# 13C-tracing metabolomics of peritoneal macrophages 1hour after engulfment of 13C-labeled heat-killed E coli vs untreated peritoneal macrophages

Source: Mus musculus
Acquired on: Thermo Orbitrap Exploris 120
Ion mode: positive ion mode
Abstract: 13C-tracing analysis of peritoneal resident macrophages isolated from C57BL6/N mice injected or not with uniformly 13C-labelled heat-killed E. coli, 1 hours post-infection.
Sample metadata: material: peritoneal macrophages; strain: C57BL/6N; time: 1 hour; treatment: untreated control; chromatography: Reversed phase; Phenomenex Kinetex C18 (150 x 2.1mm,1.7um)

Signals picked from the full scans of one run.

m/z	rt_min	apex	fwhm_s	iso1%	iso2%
130.967	1.41	2.1e5	44	-	-
89.507	1.42	1.3e6	4	-	-
81.521	1.42	1.2e6	1	-	-
159.969	1.42	2.4e5	57	-	-
102.034	1.43	7.0e5	5	-	-
82.537	1.44	1.2e6	2	-	-
81.521	1.44	1.1e6	2	-	-
200.972	1.45	1.6e5	57	-	-
99.014	1.46	2.0e5	54	-	-
145.035	1.47	8.9e4	62	-	-
82.537	1.48	1.2e6	1	-	-
89.507	1.48	1.3e6	3	-	-
81.521	1.48	1.3e6	4	-	-
83.038	1.48	1.0e5	2	-	-
82.537	1.48	1.2e6	2	-	-
111.020	1.49	7.9e5	4	-	-
89.507	1.51	1.3e6	1	-	-
82.537	1.52	1.2e6	3	-	-
81.521	1.54	1.1e6	2	-	-
111.020	1.54	7.8e5	2	-	-
82.537	1.55	1.1e6	1	-	-
99.512	1.56	1.4e6	5	-	-
89.507	1.56	1.3e6	5	-	-
82.537	1.56	1.2e6	2	-	-
110.020	1.57	6.4e5	17	-	-
81.521	1.58	1.1e6	4	-	-
90.009	1.58	6.6e4	4	-	-
82.537	1.58	1.1e6	3	-	-
254.949	1.58	7.0e4	39	-	-
110.522	1.59	6.7e4	3	-	-
89.507	1.60	1.1e6	2	-	-
83.038	1.61	1.2e5	9	-	-
176.972	1.61	5.8e5	6	4	-
111.020	1.62	8.4e5	4	-	-
186.956	1.62	8.3e5	19	-	-
99.512	1.63	1.3e6	2	-	-
83.038	1.63	1.1e5	5	-	-
110.020	1.63	6.0e5	1	-	-
204.967	1.64	1.3e5	35	-	-
81.521	1.65	9.9e5	1	-	-
194.118	1.65	3.0e5	2	-	-
111.020	1.66	9.1e5	2	-	-
102.034	1.66	7.5e5	13	-	-
110.020	1.66	7.2e5	1	-	-
210.112	1.66	8.0e4	2	-	-
173.078	1.67	1.5e5	2	-	-
203.139	1.67	1.0e5	2	-	-
233.150	1.67	1.3e5	2	-	-
321.507	1.67	7.5e4	1	-	-
199.988	1.68	2.9e5	49	5	-
243.183	1.68	9.2e4	1	-	-
82.537	1.69	1.1e6	14	-	-
709.792	1.69	5.9e5	1	-	-
660.773	1.69	5.4e5	1	-	-
710.221	1.69	5.1e5	1	-	-
660.630	1.69	4.6e5	1	-	-
660.916	1.69	4.4e5	1	-	-
770.734	1.69	4.1e5	1	78	-
679.067	1.69	3.8e5	1	-	-
828.424	1.69	3.6e5	1	-	-
792.078	1.69	3.6e5	1	-	-
678.924	1.69	3.1e5	1	-	-
770.567	1.69	3.1e5	1	121	-
661.060	1.69	2.8e5	1	-	-
679.497	1.69	1.9e5	1	-	-
621.444	1.69	1.8e5	1	-	-
661.203	1.69	1.6e5	1	-	-
256.850	1.69	1.3e5	1	-	-
110.522	1.69	8.7e4	5	-	-
794.747	1.70	1.2e6	1	-	-
81.521	1.70	1.2e6	11	-	-
681.499	1.70	8.5e5	1	-	-
596.062	1.70	7.5e5	1	-	-
794.079	1.70	7.0e5	1	56	-
680.783	1.70	7.0e5	1	-	-
709.935	1.70	6.7e5	1	-	-
710.078	1.70	6.4e5	1	-	-
828.090	1.70	5.0e5	1	-	-
596.312	1.70	5.0e5	1	-	-
679.210	1.70	3.7e5	1	-	-
827.923	1.70	3.6e5	1	130	-
217.105	1.70	3.4e5	1	-	-
710.365	1.70	3.2e5	1	-	-
595.811	1.70	2.4e5	1	-	-
791.910	1.70	2.4e5	1	118	-
953.094	1.70	2.3e5	1	-	-
792.412	1.70	2.2e5	1	-	-
621.319	1.70	2.1e5	1	-	-
952.894	1.70	1.5e5	1	-	-
709.649	1.70	1.5e5	1	66	-
791.743	1.70	1.4e5	1	-	-
195.123	1.70	1.2e5	1	-	-
250.191	1.70	1.1e5	1	-	-
192.138	1.70	9.8e4	1	-	-
232.154	1.70	9.6e4	2	-	-
253.118	1.70	2.7e5	1	-	-
229.155	1.70	2.3e5	2	-	-
298.097	1.70	7.1e4	1	-	-
261.131	1.71	7.4e5	1	13	-
239.149	1.71	6.7e5	1	10	-
242.207	1.71	1.3e5	3	-	-
256.175	1.71	1.2e5	1	-	-
294.861	1.71	3.4e5	1	60	-
267.134	1.71	3.0e5	1	-	-
295.165	1.71	2.9e5	1	13	-
275.110	1.71	2.2e5	1	-	-
146.118	1.71	2.0e5	1	-	-
223.108	1.71	1.2e5	1	-	-
253.128	1.71	7.2e4	1	-	-
188.071	1.72	1.2e6	1	10	-
237.123	1.72	3.5e5	1	-	-
281.113	1.72	9.7e4	1	-	-
295.129	1.72	8.4e4	1	-	-
231.170	1.72	9.0e5	2	10	-
99.081	1.72	2.8e5	2	-	-
271.845	1.72	1.4e5	1	-	-
305.157	1.73	7.3e5	1	12	-
300.200	1.73	6.9e5	1	26	-
283.175	1.73	6.1e5	1	12	-
112.018	1.73	5.5e5	61	-	-
193.095	1.73	1.3e5	1	-	-
201.008	1.73	1.3e5	9	-	-
265.675	1.73	1.2e5	1	-	-
84.081	1.73	1.3e6	7	4	-
157.084	1.73	2.5e5	2	-	-
319.136	1.73	2.3e5	1	-	-
263.143	1.73	1.7e5	1	-	-
314.181	1.73	1.5e5	1	-	-
135.102	1.73	9.2e4	2	-	-
297.154	1.73	8.8e4	1	-	-
344.228	1.74	1.2e6	1	15	-
713.370	1.74	6.4e5	1	-	-
349.183	1.74	5.8e5	1	16	-
327.201	1.74	4.7e5	1	11	-
713.203	1.74	3.5e5	1	140	-
370.126	1.74	3.4e5	1	-	-
713.705	1.74	3.0e5	1	-	-
596.650	1.74	2.2e5	1	-	-
183.099	1.74	1.9e5	2	-	-
713.036	1.74	1.9e5	1	-	-
855.843	1.74	1.8e5	1	-	-
180.102	1.74	1.8e5	1	-	-
225.110	1.74	1.6e5	3	-	-
716.180	1.74	1.5e5	1	-	-
855.642	1.74	1.5e5	1	-	-
158.096	1.74	1.1e5	2	-	-
265.155	1.74	6.2e5	1	14	-
358.207	1.74	2.5e5	1	-	-
363.163	1.74	2.2e5	1	-	-
341.180	1.74	6.9e4	1	-	-
388.254	1.75	1.3e6	1	16	-
393.210	1.75	5.3e5	1	15	-
371.228	1.75	3.6e5	1	-	-
257.226	1.75	2.0e5	1	-	-
382.126	1.75	1.8e5	1	-	-
769.060	1.75	7.7e4	1	-	-
402.233	1.75	2.7e5	1	-	-
407.189	1.75	1.8e5	1	-	-
329.150	1.75	1.8e5	1	-	-
110.522	1.75	1.7e5	3	-	-
227.125	1.75	1.1e5	4	-	-
246.170	1.75	1.0e5	1	-	-
848.818	1.75	8.0e4	2	-	-
432.280	1.75	1.0e6	1	20	-
437.236	1.75	4.3e5	1	-	-
415.254	1.75	2.8e5	1	-	-
370.162	1.75	1.6e5	1	-	-
297.126	1.75	9.2e4	1	-	-
181.084	1.75	7.4e4	2	-	-
130.159	1.76	1.3e6	1	7	-
357.215	1.76	9.9e5	1	37	-
476.307	1.76	8.7e5	1	20	-
481.262	1.76	3.2e5	1	-	-
669.135	1.76	2.9e5	1	-	-
459.280	1.76	2.5e5	1	-	-
446.260	1.76	2.3e5	1	-	-
384.142	1.76	2.0e5	1	-	-
836.167	1.76	1.1e5	1	-	-
227.175	1.76	1.1e5	2	-	-
520.333	1.76	5.4e5	1	-	-
668.935	1.76	2.7e5	1	-	-
525.288	1.76	2.6e5	1	-	-
294.221	1.76	1.1e5	1	-	-
414.152	1.76	7.0e4	1	-	-
564.359	1.77	3.3e5	1	-	-
110.522	1.77	2.1e5	1	-	-
241.141	1.77	8.1e4	3	-	-
153.127	1.77	7.6e4	4	-	-
608.386	1.77	2.4e5	1	-	-
173.154	1.77	1.1e5	1	-	-
239.125	1.77	8.7e4	5	-	-
189.149	1.78	6.3e5	2	10	-
215.125	1.78	5.9e5	1	-	-
253.141	1.78	3.6e5	2	-	-
241.204	1.78	3.2e5	1	-	-
782.780	1.78	2.3e5	1	-	-
782.703	1.78	2.0e5	1	-	-
782.548	1.78	1.9e5	1	-	-
782.857	1.78	1.8e5	1	-	-
847.846	1.78	1.7e5	1	-	-
726.724	1.78	1.6e5	1	-	-
848.095	1.78	1.4e5	2	-	-
924.920	1.78	1.3e5	2	-	-
727.082	1.78	1.2e5	2	-	-
99.012	1.78	8.5e4	3	-	-
211.130	1.78	1.1e6	2	8	-
171.138	1.78	1.0e6	2	10	-
459.257	1.78	3.7e5	2	23	-
304.212	1.78	2.3e5	1	-	-
734.885	1.78	2.2e5	1	75	-
149.023	1.78	1.4e5	1	-	-
231.123	1.78	1.0e5	1	-	-
159.084	1.78	8.8e4	4	-	-
260.186	1.79	4.4e5	1	-	-
180.066	1.79	3.8e5	1	-	-
110.522	1.79	2.7e5	1	-	-
210.110	1.79	1.5e5	1	-	-
170.118	1.79	1.4e5	1	-	-
731.726	1.79	1.3e5	1	-	-
183.102	1.79	1.2e5	7	-	-
239.175	1.79	1.2e5	3	-	-
437.275	1.79	1.0e5	2	-	-
223.094	1.79	8.4e4	4	-	-
257.172	1.79	8.4e4	1	-	-
419.264	1.79	7.0e4	1	-	-
113.096	1.79	6.3e5	1	-	-
255.157	1.79	3.7e5	2	-	-
692.162	1.79	3.2e5	1	-	-
691.912	1.79	3.1e5	2	57	-
99.014	1.79	2.6e5	3	-	-
251.175	1.79	2.2e5	1	-	-
410.157	1.79	2.0e5	1	-	-
691.661	1.79	1.9e5	1	43	-
149.117	1.79	1.3e5	1	-	-
198.128	1.79	1.1e5	1	-	-
281.136	1.79	1.0e5	3	-	-
309.131	1.79	9.0e4	3	-	-
90.008	1.79	9.0e4	3	-	-
363.238	1.79	4.8e5	3	22	-
123.117	1.79	2.1e5	3	-	-
281.095	1.79	1.8e5	1	-	-
169.086	1.79	1.6e5	2	-	-
267.120	1.79	1.5e5	2	-	-
422.158	1.79	1.3e5	1	-	-
269.172	1.79	1.0e5	2	-	-
123.040	1.79	1.0e5	10	-	-
297.131	1.79	6.6e4	5	-	-
111.117	1.80	1.1e6	1	-	-
111.039	1.80	4.2e5	11	-	-
169.122	1.80	3.1e5	3	-	-
355.063	1.80	2.7e5	1	-	-
129.128	1.80	1.2e5	1	-	-
100.011	1.80	1.2e5	28	-	-
153.091	1.80	6.9e4	11	-	-
213.142	1.80	1.4e6	2	11	-
167.013	1.80	2.6e5	59	-	-
295.115	1.80	2.0e5	2	-	-
178.991	1.80	7.6e4	16	-	-
69.070	1.80	6.7e4	2	-	-
290.160	1.80	6.7e4	2	-	-
218.211	1.81	1.3e6	1	11	-
385.220	1.81	4.2e5	3	22	-
235.094	1.81	1.9e5	5	-	-
362.254	1.81	1.6e5	2	-	-
204.105	1.81	1.6e5	1	-	-
291.196	1.81	1.1e5	2	-	-
424.173	1.81	9.2e4	1	-	-
174.185	1.81	8.9e4	1	-	-
227.128	1.81	8.0e4	9	-	-
380.264	1.81	7.7e4	1	-	-
327.217	1.81	7.4e4	2	-	-
99.512	1.81	7.7e5	2	-	-
345.227	1.81	2.6e5	2	23	-
285.131	1.81	1.9e5	2	-	-
255.120	1.81	1.8e5	2	-	-
245.138	1.81	1.6e5	1	-	-
203.164	1.81	7.5e4	2	-	-
237.149	1.81	7.0e4	2	-	-
341.157	1.82	1.5e5	4	-	-
185.154	1.82	1.5e5	3	-	-
283.115	1.82	1.2e5	3	-	-
95.044	1.82	1.1e5	9	-	-
194.115	1.82	1.3e5	2	-	-
265.105	1.82	9.7e4	3	-	-
313.162	1.82	9.4e4	4	-	-
225.146	1.82	8.7e4	3	-	-
321.131	1.82	8.1e4	2	-	-
169.086	1.83	1.6e5	4	-	-
172.133	1.83	1.1e5	2	-	-
448.173	1.83	7.2e4	2	-	-
411.199	1.83	7.1e4	2	-	-
426.189	1.83	3.6e5	2	27	-
102.536	1.83	2.1e5	12	-	-
615.404	1.83	1.5e5	1	37	-
241.180	1.83	1.1e5	5	-	-
209.115	1.83	9.5e4	4	-	-
325.126	1.83	7.7e4	3	-	-
403.233	1.84	1.4e6	89	21	-
496.340	1.84	7.4e5	4	26	-
172.956	1.84	2.9e5	10	-	-
442.249	1.84	1.8e5	3	-	-
332.243	1.84	1.6e5	1	-	-
281.172	1.84	1.6e5	3	-	-
401.253	1.84	1.3e5	4	-	-
419.264	1.84	1.1e5	2	-	-
139.018	1.84	6.7e4	9	-	-
273.167	1.84	5.6e5	2	15	-
251.185	1.84	2.9e5	2	-	-
217.180	1.84	2.9e5	4	14	-
271.115	1.84	1.7e5	4	-	-
223.180	1.84	1.3e5	4	-	-
116.053	1.84	1.2e5	1	-	-
303.058	1.84	1.1e5	8	-	-
288.217	1.84	9.9e4	1	-	-
214.123	1.84	8.3e4	1	-	-
94.045	1.84	9.0e5	14	-	-
127.112	1.84	3.9e5	2	-	-
90.008	1.84	1.3e5	2	-	-
216.138	1.84	8.1e4	1	-	-
450.189	1.84	8.0e4	2	-	-
397.183	1.84	7.6e4	8	-	-
213.112	1.84	6.9e4	6	-	-
115.076	1.85	1.1e6	2	7	-
137.133	1.85	6.8e5	2	8	-
122.547	1.85	2.8e5	10	-	-
329.159	1.85	2.7e5	4	16	-
118.528	1.85	2.4e5	14	-	-
111.519	1.85	2.4e5	14	-	-
462.189	1.85	9.9e4	2	-	-
174.953	1.85	9.7e4	10	-	-
97.065	1.85	8.8e4	2	-	-
277.095	1.85	8.4e4	1	-	-
94.546	1.85	8.3e4	12	-	-
271.151	1.85	8.3e4	2	-	-
201.185	1.85	7.6e4	2	-	-
81.070	1.85	6.8e4	2	-	-
237.102	1.85	6.6e4	1	-	-
284.058	1.85	1.3e5	1	-	-
311.146	1.85	9.1e4	7	-	-
325.162	1.85	7.5e4	9	-	-
125.096	1.85	7.1e4	6	-	-
343.173	1.85	7.0e4	5	-	-
441.246	1.86	7.2e5	3	-	-
269.136	1.86	3.2e5	2	12	-
283.188	1.86	9.9e4	5	-	-
155.993	1.86	7.2e4	7	-	-
339.141	1.86	4.6e5	2	16	-
310.162	1.86	1.4e5	5	-	-
524.262	1.86	1.3e5	2	39	-
334.186	1.86	9.6e4	2	-	-
526.377	1.86	8.1e4	6	-	-
198.149	1.86	8.0e4	1	-	-
337.162	1.86	7.3e4	6	-	-
405.285	1.86	6.5e4	1	-	-
239.162	1.87	3.1e5	2	12	-
445.277	1.87	2.4e5	2	29	-
267.156	1.87	9.7e4	3	-	-
167.107	1.87	9.6e4	12	-	-
423.295	1.87	8.8e4	2	-	-
246.243	1.87	9.6e5	2	13	-
229.141	1.87	1.9e5	3	-	-
114.074	1.87	1.8e5	10	-	-
90.009	1.87	1.6e5	6	-	-
291.196	1.87	1.5e5	2	-	-
187.133	1.87	1.2e5	2	-	-
566.309	1.87	1.0e5	2	-	-
293.136	1.87	8.0e4	8	-	-
157.086	1.87	6.6e4	4	-	-
199.169	1.88	6.9e5	2	12	-
525.375	1.88	5.2e5	6	-	-
345.227	1.88	5.0e5	3	19	-
309.206	1.88	1.2e5	2	-	-
128.107	1.88	8.8e4	4	-	-
202.217	1.88	8.1e4	1	-	-
274.165	1.88	6.5e4	2	-	-
279.120	1.88	1.3e5	2	-	-
251.125	1.88	1.1e5	3	-	-
365.193	1.88	1.0e5	13	-	-
221.190	1.88	7.1e4	2	-	-
527.297	1.88	7.0e4	4	-	-
207.099	1.88	7.0e4	4	-	-
182.985	1.89	1.3e6	16	6	-
145.122	1.89	7.8e5	2	8	-
163.133	1.89	5.8e5	2	8	-
331.209	1.89	3.2e5	2	20	-
309.227	1.89	2.4e5	2	-	-
269.139	1.89	7.6e4	11	-	-
385.754	1.89	7.0e4	5	-	-
167.999	1.89	6.7e4	10	-	-
360.274	1.89	1.5e5	2	-	-
315.264	1.89	1.5e5	1	-	-
383.204	1.89	1.4e5	9	-	-
195.993	1.89	1.3e5	20	-	-
339.285	1.89	1.3e5	1	-	-
107.071	1.89	1.2e5	2	-	-
411.304	1.89	1.2e5	4	-	-
180.990	1.89	8.3e4	11	-	-
587.356	1.89	8.1e4	8	-	-
172.206	1.89	7.6e4	1	-	-
371.264	1.89	7.2e4	6	-	-
